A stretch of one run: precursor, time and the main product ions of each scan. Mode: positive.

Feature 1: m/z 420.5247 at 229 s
strong (>30%): 131.0017 149.0126 167.0228
medium (5-30%): 98.9746 100.9907 112.9907 158.9997 202.1057 223.0492 291.9378 351.9543 377.0172

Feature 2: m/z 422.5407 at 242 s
strong (>30%): 131.0024 149.0129 167.0242
medium (5-30%): 100.9918 119.0026 205.0418 223.0529 247.9367 289.9447 333.9513 377.0185 393.9733 413.9728 415.9707

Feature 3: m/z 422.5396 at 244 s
strong (>30%): 131.0018 149.0126 167.0249
medium (5-30%): 119.0016 134.9951 150.0169 153.0023 169.0219 185.0378 202.1062 223.0504 289.9422 297.9922 351.9528

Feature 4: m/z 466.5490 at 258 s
strong (>30%): 98.9745 116.9842 131.0013 149.0117 170.9990 189.0059 209.0342
medium (5-30%): 128.9866 207.0181 237.0322

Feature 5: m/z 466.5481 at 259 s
strong (>30%): 98.9750 110.9733 116.9871 128.9870 149.0127 170.9990 189.0081 191.0206 192.9991 219.0183

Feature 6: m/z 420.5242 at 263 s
strong (>30%): 131.0013 149.0123 167.0231
medium (5-30%): 98.9761 112.9904 116.9852 269.9436 280.0349 371.9683 393.9742

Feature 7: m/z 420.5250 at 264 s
strong (>30%): 131.0023 149.0125 167.0234
medium (5-30%): 98.9755 112.9926 145.0481 153.0017 289.9409 297.9911 393.9751

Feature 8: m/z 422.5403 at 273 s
strong (>30%): 131.0009 149.0123 167.0235
medium (5-30%): 98.9750 100.9905 116.9860 289.9478 331.9557 377.0183 393.9751

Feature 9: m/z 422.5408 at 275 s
strong (>30%): 131.0014 149.0122 167.0240
medium (5-30%): 98.9747 112.9909 116.9863 143.0960 202.9952 205.0396 331.9612 393.9662

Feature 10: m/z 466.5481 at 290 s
strong (>30%): 98.9762 110.9734 116.9899 128.9839 131.0053 134.9970 170.9963 189.0079 207.0132

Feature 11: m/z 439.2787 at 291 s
strong (>30%): 439.2780
medium (5-30%): 170.9975 221.0333 239.0437
weak (<5%): 130.9996 191.0193 202.1101 255.0366

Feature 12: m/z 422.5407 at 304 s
strong (>30%): 131.0012 149.0128 167.0223
medium (5-30%): 100.9910 223.0530 331.9577 413.9819

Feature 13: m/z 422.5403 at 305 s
strong (>30%): 131.0014 149.0128 167.0232
medium (5-30%): 98.9743 112.9916 133.0635 223.0515 238.1290 308.7423 415.9714

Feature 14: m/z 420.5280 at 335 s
strong (>30%): 131.0009 149.0126 167.0231
medium (5-30%): 168.0284 219.0160 223.0489 331.9548

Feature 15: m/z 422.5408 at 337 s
strong (>30%): 131.0023 149.0133 167.0242
medium (5-30%): 98.9754 134.9967 257.0347

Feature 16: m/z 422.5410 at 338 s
strong (>30%): 131.0025 149.0124 167.0237
medium (5-30%): 100.9888 112.9911 331.9568 351.9592

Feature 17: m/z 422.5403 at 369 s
strong (>30%): 131.0017 149.0129 167.0244
medium (5-30%): 415.9759

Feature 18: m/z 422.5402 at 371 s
strong (>30%): 131.0028 149.0139 167.0230
medium (5-30%): 112.9907 116.9831 220.9963 223.0467 265.0587 339.0000 393.9677 413.9983

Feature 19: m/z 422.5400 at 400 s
strong (>30%): 98.9747 131.0018 149.0114 167.0231
medium (5-30%): 112.9943 189.0121 223.0483 351.9566

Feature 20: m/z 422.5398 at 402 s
strong (>30%): 131.0007 149.0135 167.0238
medium (5-30%): 100.9938 112.9907 132.0064 177.0038 331.3944

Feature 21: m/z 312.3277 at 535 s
strong (>30%): 312.3281
medium (5-30%): 88.0745

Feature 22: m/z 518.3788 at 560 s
strong (>30%): 361.1932 417.2549
medium (5-30%): 203.0525 305.1301 306.1372 362.1974 418.2641 473.3169 474.3215
weak (<5%): 249.0750

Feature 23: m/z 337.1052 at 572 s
strong (>30%): 88.0746 222.8878
medium (5-30%): 81.0689 210.8846 223.8946 224.8965 228.8995 263.8880

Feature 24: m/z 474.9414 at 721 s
strong (>30%): 135.0028
medium (5-30%): 90.9766 132.9877 158.9668 174.9930 184.9816 203.0496 226.9566 270.9792 365.1014 473.3450
weak (<5%): 136.0094

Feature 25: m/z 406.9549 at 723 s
strong (>30%): 135.0026
medium (5-30%): 90.9760 132.9872 184.9801 203.0543
weak (<5%): 270.9772

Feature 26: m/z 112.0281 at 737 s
strong (>30%): 57.9338 59.9297 72.9366 90.9478 97.0101 99.9486
medium (5-30%): 96.0090 101.9461 107.0132

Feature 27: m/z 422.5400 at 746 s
strong (>30%): 131.0017 149.0120 167.0229
medium (5-30%): 98.9742 112.9931 164.9864 191.8827 247.9082 252.9096 265.9192 269.9393 291.9412 351.9625 393.9745

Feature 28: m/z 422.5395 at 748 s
strong (>30%): 131.0009 149.0122 167.0239
medium (5-30%): 98.9729 100.9909 112.9918 137.0163 247.9080 265.9194 290.9265 331.9570 353.9558 393.9705 415.9738

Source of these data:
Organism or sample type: Malus domestica
Mass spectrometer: maXis
Sample: material: apple cider; strain: Fuji
